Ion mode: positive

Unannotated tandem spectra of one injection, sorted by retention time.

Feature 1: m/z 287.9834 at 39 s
56.9653	83
84.9599	98
90.9766	390
113.9638	93
164.9858	379
178.0855	72
182.9967	1000
185.0122	431
200.0004	63
201.0069	108
203.0227	57
237.9083	59
245.0332	65
264.9686	304

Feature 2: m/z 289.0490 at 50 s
56.9653	64
84.9599	48
174.0227	58
185.0122	60
192.0333	117
215.0496	99
217.0651	220
235.0757	96
243.0439	64
248.9737	98
261.0545	1000
262.0587	54
266.9839	83
279.0651	397

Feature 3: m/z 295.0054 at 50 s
130.0652	133
148.9913	63
167.0016	409
169.0172	73
185.0123	782
187.0288	83
203.0229	122
230.9633	164
248.9740	1000
266.9844	897
271.9898	46
284.9948	44
290.0003	64

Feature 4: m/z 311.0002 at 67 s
56.9653	79
178.0175	209
180.0333	165
196.0281	208
198.0435	190
206.0116	133
208.0279	86
224.0233	1000
225.0266	70
242.0334	238
287.9847	886
288.9294	75
305.9960	315

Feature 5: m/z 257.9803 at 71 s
62.9822	338
66.9306	48
84.9599	107
104.1069	1000
125.9358	104
140.0682	456
166.0241	93
184.0730	122
194.0186	615
234.9526	343
257.9809	222

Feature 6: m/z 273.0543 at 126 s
56.9653	48
84.9597	163
96.9834	58
128.9731	172
146.9838	60
149.0277	50
167.0380	55
188.0380	57
206.0489	816
224.0598	233
232.9285	464
250.0385	638
250.9376	270
268.0492	1000

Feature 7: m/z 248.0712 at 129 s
84.9599	487
86.0964	65
165.0492	65
184.0734	697
184.9688	73
185.0809	129
192.9114	91
209.2469	84
210.9202	134
220.9063	78
224.9256	92
231.0521	65
240.1992	75
248.0716	1000

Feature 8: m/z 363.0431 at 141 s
84.9598	73
180.0444	73
186.0528	119
198.0549	47
208.0394	254
226.0504	151
271.0868	41
317.0351	70
335.0481	322
344.0561	50
353.0594	1000
354.0628	83
363.0438	559

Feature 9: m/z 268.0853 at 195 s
189.0434	60
209.1183	73
227.0591	429
245.0696	1000
263.0797	457

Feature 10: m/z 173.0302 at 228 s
99.0032	99
122.0192	553
130.0395	60
130.9667	41
132.0036	170
148.9773	105
150.0143	1000

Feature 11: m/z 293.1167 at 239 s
203.0954	194
229.0748	347
247.0599	49
247.0851	1000

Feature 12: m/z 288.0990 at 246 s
90.9766	1000
159.0806	130
160.0844	66
220.9348	344
237.9082	120

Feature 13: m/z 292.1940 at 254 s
77.0058	854
94.0321	1000
204.9660	68
292.1911	75

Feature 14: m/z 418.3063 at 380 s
90.0550	243
132.0768	1000
418.3064	223

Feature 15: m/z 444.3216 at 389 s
90.0550	280
114.0663	46
132.0768	1000
444.3221	252

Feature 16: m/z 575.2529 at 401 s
84.9597	95
104.1064	46
367.1945	478
368.1983	89
381.2112	520
393.2101	188
409.2051	1000
410.2088	167

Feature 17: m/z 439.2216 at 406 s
176.9924	276
439.2221	1000

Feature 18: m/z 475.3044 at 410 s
67.0545	723
79.0544	662
81.0701	1000
91.0543	724
93.0699	882
95.0855	918
105.0698	693
107.0855	753
119.0855	917
121.1012	739
131.0855	873
133.1012	795
145.1017	704
159.1170	672

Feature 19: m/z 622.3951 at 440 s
86.0964	160
184.0734	1000
367.1927	50
383.3295	138
422.2580	48
425.2633	43
509.2177	46

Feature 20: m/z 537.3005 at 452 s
86.0966	46
90.9767	182
104.1072	63
104.9924	1000
116.9921	80
135.0027	69
165.0135	46
184.0735	53
329.2429	220
343.2582	146
371.2531	258
469.3141	153

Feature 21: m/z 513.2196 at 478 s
373.2116	799
374.2145	51
445.2327	1000
446.2362	132

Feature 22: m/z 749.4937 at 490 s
86.0963	44
184.0733	365
185.0771	63
325.2112	395
397.2327	1000
398.2367	108

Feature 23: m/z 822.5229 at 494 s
86.0965	223
124.9999	51
146.9818	158
184.0734	1000
185.0770	122

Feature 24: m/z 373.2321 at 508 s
116.9923	35
301.2107	531
302.2143	39
313.3006	25
373.2326	1000
